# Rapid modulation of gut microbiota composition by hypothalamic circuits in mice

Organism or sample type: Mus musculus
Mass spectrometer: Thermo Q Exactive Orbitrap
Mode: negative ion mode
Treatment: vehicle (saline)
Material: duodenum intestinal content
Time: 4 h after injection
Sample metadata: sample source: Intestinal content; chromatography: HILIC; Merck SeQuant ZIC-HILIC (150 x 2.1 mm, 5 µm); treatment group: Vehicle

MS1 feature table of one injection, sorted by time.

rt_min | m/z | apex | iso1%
9.59 | 155.8669 | 1.2e5 | -
9.59 | 380.1597 | 1.1e5 | -
9.59 | 187.0733 | 9.7e4 | -
9.59 | 108.9032 | 8.0e4 | -
9.59 | 315.2098 | 7.8e4 | -
9.64 | 208.9864 | 9.2e5 | -
9.64 | 481.2069 | 8.6e5 | -
9.64 | 221.9033 | 8.0e5 | -
9.64 | 211.0021 | 5.5e5 | -
9.64 | 444.2460 | 5.4e5 | -
9.64 | 459.2458 | 5.2e5 | 18
9.64 | 320.1286 | 5.1e5 | -
9.64 | 133.0103 | 4.6e5 | -
9.64 | 255.0574 | 4.5e5 | -
9.64 | 344.1832 | 4.5e5 | -
9.64 | 176.0290 | 4.5e5 | 18
9.64 | 145.0154 | 4.3e5 | -
9.64 | 385.2094 | 4.1e5 | -
9.64 | 133.0208 | 3.5e5 | -
9.64 | 290.1178 | 3.3e5 | -
9.64 | 73.0296 | 3.1e5 | -
9.64 | 480.2230 | 3.1e5 | -
9.64 | 223.9004 | 3.0e5 | -
9.64 | 191.0206 | 2.9e5 | -
9.64 | 338.1488 | 2.8e5 | -
9.64 | 326.0949 | 2.4e5 | -
9.64 | 111.0101 | 2.2e5 | -
9.64 | 84.9517 | 1.9e5 | -
9.64 | 80.9943 | 1.9e5 | -
9.64 | 257.0545 | 1.6e5 | -
9.64 | 187.0201 | 1.4e5 | -
9.64 | 226.0130 | 1.4e5 | -
9.64 | 494.2379 | 1.3e5 | -
9.64 | 72.9933 | 1.3e5 | -
9.64 | 355.1987 | 1.3e5 | -
9.64 | 202.9525 | 1.2e5 | -
9.64 | 177.9140 | 1.1e5 | -
9.64 | 228.0103 | 1.0e5 | -
9.64 | 414.2361 | 9.7e4 | -
9.64 | 241.0124 | 9.7e4 | -
9.64 | 500.2723 | 9.4e4 | -
9.64 | 132.0315 | 8.2e4 | -
9.64 | 190.0189 | 5.0e4 | -
9.70 | 357.2144 | 7.9e5 | -
9.70 | 128.9343 | 6.7e5 | -
9.70 | 393.1913 | 6.3e5 | -
9.70 | 134.8664 | 5.6e5 | -
9.70 | 135.9722 | 2.3e5 | -
9.70 | 267.1114 | 2.1e5 | -
9.70 | 296.1196 | 1.9e5 | -
9.70 | 169.0517 | 1.8e5 | -
9.70 | 160.8503 | 1.7e5 | -
9.70 | 66.0098 | 1.7e5 | -
9.70 | 395.1877 | 1.5e5 | -
9.70 | 212.9992 | 1.3e5 | -
9.70 | 130.9313 | 1.2e5 | -
9.70 | 136.0344 | 1.2e5 | -
9.70 | 96.9705 | 7.5e4 | -
9.70 | 134.0008 | 6.2e4 | -
9.75 | 132.8691 | 9.1e5 | -
9.75 | 280.1069 | 7.3e5 | -
9.75 | 187.8618 | 6.2e5 | -
9.75 | 294.1226 | 5.9e5 | -
9.75 | 255.0932 | 4.7e5 | -
9.75 | 395.1702 | 2.8e5 | -
9.75 | 488.2718 | 2.4e5 | -
9.75 | 470.2619 | 1.9e5 | -
9.75 | 456.2459 | 1.6e5 | -
9.75 | 541.2976 | 1.2e5 | -
9.75 | 397.1676 | 7.6e4 | -
9.75 | 103.0410 | 7.4e4 | -
9.75 | 458.2623 | 6.6e4 | -
9.80 | 71.0139 | 7.4e5 | -
9.80 | 330.1672 | 7.2e5 | 14
9.80 | 229.9976 | 6.3e5 | -
9.80 | 463.1864 | 5.0e5 | -
9.80 | 287.0803 | 4.8e5 | -
9.80 | 275.0536 | 4.8e5 | -
9.80 | 68.9958 | 4.5e5 | -
9.80 | 189.8588 | 4.4e5 | -
9.80 | 200.9555 | 4.1e5 | -
9.80 | 417.2354 | 3.9e5 | -
9.80 | 368.1598 | 3.7e5 | -
9.80 | 292.1300 | 3.4e5 | -
9.80 | 453.2120 | 2.9e5 | -
9.80 | 219.8457 | 2.8e5 | -
9.80 | 256.8219 | 2.7e5 | -
9.80 | 83.0255 | 1.9e5 | -
9.80 | 166.9947 | 1.8e5 | -
9.80 | 375.1701 | 1.7e5 | -
9.80 | 277.0509 | 1.4e5 | -
9.80 | 545.2930 | 1.3e5 | -
9.80 | 121.0056 | 7.5e4 | -
9.80 | 261.0246 | 5.4e4 | -
9.86 | 82.9546 | 6.1e5 | -
9.86 | 256.9775 | 4.4e5 | -
9.86 | 387.1889 | 2.4e5 | -
9.86 | 256.9860 | 1.8e5 | -
9.86 | 341.1833 | 1.1e5 | -
9.86 | 502.2518 | 1.1e5 | -
9.86 | 474.2573 | 1.0e5 | -
9.86 | 96.0099 | 9.1e4 | -
9.86 | 237.0254 | 7.0e4 | -
9.86 | 144.9930 | 6.7e4 | -
9.86 | 125.9302 | 6.2e4 | -
9.86 | 135.0222 | 6.2e4 | -
9.86 | 131.0726 | 5.7e4 | -
9.91 | 113.0258 | 9.4e5 | -
9.91 | 143.0361 | 9.3e5 | -
9.91 | 101.0255 | 6.9e5 | -
9.91 | 226.0724 | 6.8e5 | -
9.91 | 131.0362 | 4.6e5 | -
9.91 | 87.0094 | 4.2e5 | -
9.91 | 91.0282 | 3.3e5 | -
9.91 | 279.0986 | 3.2e5 | -
9.91 | 358.1177 | 2.5e5 | -
9.91 | 370.1575 | 2.5e5 | -
9.91 | 313.0535 | 2.1e5 | -
9.91 | 328.9943 | 1.6e5 | -
9.91 | 85.0300 | 1.2e5 | -
9.91 | 133.0225 | 1.2e5 | -
9.91 | 125.0257 | 1.0e5 | -
9.91 | 366.1437 | 9.4e4 | -
9.91 | 428.2516 | 8.6e4 | -
9.91 | 125.0369 | 7.9e4 | -
9.91 | 133.0568 | 7.3e4 | -
9.91 | 159.0675 | 6.8e4 | -
9.91 | 115.0019 | 5.2e4 | -
9.97 | 529.2619 | 9.3e5 | -
9.97 | 324.1332 | 6.8e5 | 15
9.97 | 302.1721 | 6.0e5 | -
9.97 | 401.2045 | 5.2e5 | -
9.97 | 329.1833 | 4.5e5 | -
9.97 | 386.2045 | 4.2e5 | -
9.97 | 412.2204 | 4.0e5 | -
9.97 | 210.9837 | 3.6e5 | -
9.97 | 197.0229 | 3.1e5 | -
9.97 | 365.1601 | 3.1e5 | -
9.97 | 359.1937 | 2.6e5 | -
9.97 | 430.2307 | 1.5e5 | -
9.97 | 371.1940 | 1.5e5 | -
9.97 | 390.2501 | 1.4e5 | -
9.97 | 116.0084 | 1.2e5 | -
9.97 | 486.2567 | 1.1e5 | -
9.97 | 199.0200 | 1.1e5 | -
9.97 | 238.0210 | 9.8e4 | -
9.97 | 119.0248 | 9.1e4 | -
9.97 | 557.1346 | 8.8e4 | -
9.97 | 150.0360 | 6.2e4 | -
9.97 | 82.9928 | 5.6e4 | -
10.02 | 90.9815 | 3.2e5 | -
10.02 | 179.0680 | 1.9e5 | -
10.07 | 251.1037 | 8.7e5 | -
10.07 | 245.9843 | 8.2e5 | -
10.07 | 182.0466 | 5.1e5 | -
10.07 | 193.8162 | 4.9e5 | -
10.07 | 122.0261 | 1.4e5 | -
10.07 | 205.8402 | 1.4e5 | -
10.07 | 296.9815 | 1.4e5 | -
10.07 | 150.9990 | 1.3e5 | -
10.07 | 501.2665 | 1.3e5 | -
10.12 | 351.1441 | 5.5e5 | -
10.12 | 249.0914 | 4.8e5 | -
10.12 | 190.9294 | 1.7e5 | -
10.12 | 82.9751 | 1.4e5 | -
10.12 | 144.0314 | 1.1e5 | -
10.12 | 138.8614 | 4.8e4 | -
10.12 | 303.1757 | 3.9e4 | -
10.17 | 315.1676 | 6.3e5 | -
10.17 | 352.1513 | 5.2e5 | -
10.17 | 487.2521 | 4.2e5 | -
10.17 | 346.1622 | 3.3e5 | -
10.17 | 208.9352 | 2.6e5 | -
10.17 | 249.9423 | 2.5e5 | -
10.17 | 403.2202 | 2.3e5 | -
10.17 | 360.1777 | 2.3e5 | -
10.17 | 278.1145 | 1.8e5 | -
10.17 | 472.2417 | 1.6e5 | -
10.17 | 390.8704 | 1.6e5 | -
10.17 | 273.0200 | 1.5e5 | -
10.17 | 471.2568 | 1.4e5 | -
10.17 | 381.1539 | 1.3e5 | -
10.17 | 102.9578 | 1.2e5 | -
10.17 | 431.2148 | 1.2e5 | -
10.17 | 435.1901 | 1.2e5 | -
10.17 | 300.1565 | 1.1e5 | -
10.17 | 325.0415 | 1.1e5 | -
10.17 | 157.9322 | 1.1e5 | -
10.17 | 88.9886 | 1.0e5 | -
10.17 | 114.0209 | 7.7e4 | -
10.17 | 460.2408 | 7.7e4 | -
10.17 | 132.9746 | 7.4e4 | -
10.17 | 408.8812 | 6.8e4 | -
10.17 | 129.9376 | 6.0e4 | -
10.17 | 146.9398 | 5.4e4 | -
10.17 | 139.0049 | 5.1e4 | -
10.23 | 360.0714 | 8.4e5 | -
10.23 | 140.9873 | 7.5e5 | -
10.23 | 254.0154 | 6.6e5 | -
10.23 | 158.8478 | 6.5e5 | -
10.23 | 229.9375 | 6.2e5 | -
10.23 | 244.1303 | 5.2e5 | -
10.23 | 86.0001 | 4.5e5 | -
10.23 | 345.1781 | 3.7e5 | -
10.23 | 166.8341 | 3.0e5 | -
10.23 | 233.9302 | 2.8e5 | -
10.23 | 136.8644 | 2.7e5 | -
10.23 | 280.1071 | 1.9e5 | -
10.23 | 400.2203 | 1.6e5 | -
10.23 | 132.9557 | 1.3e5 | -
10.23 | 177.0414 | 1.2e5 | -
10.23 | 188.9427 | 1.1e5 | -
10.23 | 356.1057 | 9.2e4 | -
10.23 | 175.9428 | 9.0e4 | -
10.23 | 350.1098 | 7.5e4 | -
10.23 | 190.0189 | 7.2e4 | -
10.23 | 134.0008 | 6.1e4 | -
10.23 | 153.0318 | 4.4e4 | -
10.23 | 451.2702 | 4.1e4 | -
10.28 | 318.1672 | 8.5e5 | 15
10.28 | 187.8618 | 6.2e5 | -
10.28 | 189.8589 | 4.0e5 | -
10.28 | 267.9525 | 2.7e5 | -
10.28 | 184.9935 | 2.3e5 | -
10.28 | 385.2095 | 1.8e5 | -
10.28 | 127.0050 | 6.7e4 | -
10.28 | 142.9450 | 5.2e4 | -
10.28 | 191.0572 | 4.7e4 | -
10.33 | 389.2465 | 7.8e5 | -
10.33 | 259.8159 | 7.5e5 | -
10.33 | 236.9714 | 7.1e5 | -
10.33 | 142.9997 | 6.8e5 | -
10.33 | 401.2917 | 6.4e5 | 22
10.33 | 375.2755 | 6.1e5 | 20
10.33 | 149.0465 | 5.7e5 | -
10.33 | 279.2329 | 5.6e5 | 22
10.33 | 147.0311 | 5.1e5 | -
10.33 | 154.0157 | 5.0e5 | -
10.33 | 71.0139 | 4.8e5 | -
10.33 | 221.9033 | 4.6e5 | -
10.33 | 303.2330 | 4.4e5 | -
10.33 | 332.1254 | 4.4e5 | -
10.33 | 146.0293 | 4.3e5 | -
10.33 | 151.0623 | 4.2e5 | -
10.33 | 154.0587 | 3.9e5 | -
10.33 | 197.0674 | 3.9e5 | -
10.33 | 90.9808 | 3.8e5 | -
10.33 | 114.0573 | 3.7e5 | -
10.33 | 99.0096 | 3.6e5 | -
10.33 | 297.2436 | 3.0e5 | -
10.33 | 112.9891 | 2.7e5 | -
10.33 | 327.2332 | 2.7e5 | -
10.33 | 219.8459 | 2.6e5 | -
10.33 | 299.2593 | 2.5e5 | -
10.33 | 248.9220 | 2.4e5 | -
10.33 | 239.0774 | 2.2e5 | -
10.33 | 295.2279 | 2.1e5 | -
10.33 | 258.8188 | 2.1e5 | -
10.33 | 391.2433 | 2.0e5 | -
10.33 | 281.2484 | 1.8e5 | -
10.33 | 256.8219 | 1.8e5 | -
10.33 | 186.9347 | 1.8e5 | -
10.33 | 203.9373 | 1.6e5 | -
10.33 | 192.0675 | 1.6e5 | -
10.33 | 137.0368 | 1.6e5 | -
10.33 | 365.2468 | 1.6e5 | -
10.33 | 188.0571 | 1.5e5 | -
10.33 | 391.2623 | 1.5e5 | -
10.33 | 187.0984 | 1.5e5 | -
10.33 | 202.1093 | 1.3e5 | -
10.33 | 120.0711 | 1.2e5 | -
10.33 | 205.0359 | 1.2e5 | -
10.33 | 122.0869 | 1.2e5 | -
10.33 | 271.2275 | 1.1e5 | -
10.33 | 289.0676 | 1.0e5 | -
10.33 | 102.0206 | 9.6e4 | -
10.33 | 397.2597 | 9.2e4 | -
10.33 | 150.0407 | 9.1e4 | -
10.33 | 188.0936 | 8.8e4 | -
10.33 | 177.0300 | 8.7e4 | -
10.33 | 190.0516 | 8.5e4 | -
10.33 | 113.0006 | 8.2e4 | -
10.33 | 173.0829 | 8.1e4 | -
10.33 | 206.0828 | 7.7e4 | -
10.33 | 126.0210 | 7.7e4 | -
10.33 | 513.2687 | 7.3e4 | -
10.33 | 306.1131 | 6.7e4 | -
10.33 | 132.0314 | 6.6e4 | -
10.33 | 251.0410 | 6.5e4 | -
10.33 | 115.0413 | 6.2e4 | -
10.33 | 155.8668 | 5.7e4 | -
10.33 | 109.0420 | 5.6e4 | -
10.33 | 135.0463 | 5.0e4 | -
10.33 | 222.9034 | 4.5e4 | -
10.39 | 219.0151 | 8.8e5 | 5
10.39 | 124.9563 | 7.9e5 | -
10.39 | 207.0516 | 6.4e5 | -
10.39 | 222.0269 | 6.0e5 | -
10.39 | 120.0137 | 4.5e5 | -
10.39 | 146.0470 | 3.0e5 | -
10.39 | 425.1812 | 3.0e5 | -
10.39 | 172.0262 | 2.5e5 | -
10.39 | 389.2044 | 2.4e5 | -
10.39 | 96.9610 | 2.2e5 | -
10.39 | 218.1038 | 1.9e5 | -
10.39 | 423.2753 | 1.9e5 | -
10.39 | 103.0048 | 1.9e5 | -
10.39 | 190.0553 | 1.7e5 | -
10.39 | 145.0518 | 1.7e5 | -
10.39 | 313.2384 | 1.6e5 | -
10.39 | 325.2387 | 1.5e5 | -
10.39 | 158.0833 | 1.5e5 | -
10.39 | 146.0833 | 1.3e5 | -
10.39 | 172.0989 | 1.3e5 | -
10.39 | 327.2542 | 1.2e5 | -
10.39 | 221.0306 | 1.2e5 | -
10.39 | 163.0412 | 1.1e5 | -
10.39 | 159.0310 | 1.1e5 | -
10.39 | 78.9193 | 9.5e4 | -
10.39 | 165.0566 | 9.4e4 | -
10.39 | 181.0516 | 9.2e4 | -
10.39 | 161.0103 | 9.1e4 | -
10.39 | 92.9755 | 8.8e4 | -
10.39 | 453.2859 | 8.7e4 | -
10.39 | 144.0677 | 8.7e4 | -
10.39 | 88.0046 | 8.7e4 | -
10.39 | 185.9482 | 8.3e4 | -
10.39 | 180.0167 | 7.9e4 | -
10.39 | 178.0519 | 7.1e4 | -
10.39 | 248.0776 | 6.9e4 | -
10.39 | 137.0255 | 6.8e4 | -
10.39 | 145.0631 | 6.7e4 | -
10.39 | 311.2229 | 6.7e4 | -
10.39 | 176.0395 | 6.6e4 | -
10.39 | 183.0054 | 6.4e4 | -
10.39 | 186.0782 | 5.6e4 | -
10.39 | 231.1355 | 5.6e4 | -
10.44 | 274.1405 | 3.5e5 | -
10.44 | 301.1517 | 3.1e5 | -
10.44 | 116.0367 | 1.6e5 | -
10.44 | 179.0359 | 1.3e5 | -
10.44 | 237.0618 | 1.1e5 | -
10.44 | 138.0209 | 9.8e4 | -
10.44 | 126.0321 | 7.1e4 | -
10.44 | 224.1296 | 6.2e4 | -
10.44 | 217.0656 | 6.0e4 | -
10.49 | 404.0358 | 9.3e5 | -
10.49 | 157.0377 | 8.0e4 | -
10.49 | 140.0366 | 4.9e4 | -
10.55 | 434.0222 | 3.7e5 | -
10.55 | 454.9512 | 2.5e5 | -
10.55 | 122.9271 | 1.2e5 | -
10.55 | 204.8901 | 1.1e5 | -
10.55 | 108.9032 | 7.9e4 | -
10.55 | 194.0499 | 5.1e4 | -
10.60 | 286.8533 | 5.2e5 | -
10.60 | 258.1457 | 3.3e5 | -
10.60 | 201.1251 | 2.6e5 | -
10.60 | 370.8147 | 2.3e5 | -
10.60 | 288.8508 | 2.3e5 | -
10.60 | 137.1057 | 2.0e5 | -
10.60 | 145.9509 | 1.7e5 | -
10.60 | 128.9511 | 1.6e5 | -
10.60 | 229.1559 | 1.4e5 | -
10.60 | 128.9733 | 9.9e4 | -
10.60 | 91.0203 | 7.8e4 | -
10.65 | 206.1039 | 7.2e5 | 13
10.65 | 202.8928 | 3.3e5 | -
10.65 | 244.1303 | 2.8e5 | -
10.65 | 128.9688 | 2.4e5 | -
10.65 | 290.0645 | 1.9e5 | -
10.65 | 372.8123 | 1.7e5 | -
10.65 | 454.7761 | 1.6e5 | -
10.65 | 538.7363 | 1.1e5 | -
10.65 | 456.7728 | 1.1e5 | -
10.65 | 540.7342 | 1.1e5 | -
10.65 | 216.9174 | 9.7e4 | -
10.65 | 720.6893 | 7.7e4 | -
10.65 | 90.9853 | 5.9e4 | -
10.65 | 215.1405 | 3.6e4 | -
10.71 | 172.9866 | 4.1e5 | -
10.71 | 716.6908 | 3.9e5 | -
10.71 | 384.8395 | 2.7e5 | -
10.71 | 718.6891 | 2.5e5 | -
10.71 | 800.6531 | 2.2e5 | -
10.71 | 802.6504 | 1.8e5 | -
10.71 | 552.7614 | 1.8e5 | -
10.71 | 142.9763 | 1.1e5 | -
10.71 | 74.2222 | 6.9e4 | -
10.76 | 91.0273 | 3.9e5 | -
10.76 | 128.9998 | 3.2e5 | -
10.76 | 128.9212 | 2.8e5 | -
10.76 | 300.8779 | 2.6e5 | -
10.76 | 468.8009 | 1.8e5 | -
10.76 | 132.9630 | 1.2e5 | -
10.76 | 84.9697 | 1.2e5 | -
10.76 | 224.0781 | 1.1e5 | -
10.76 | 636.7252 | 1.0e5 | -
10.81 | 185.0940 | 1.1e5 | -
10.81 | 364.8699 | 8.7e4 | -
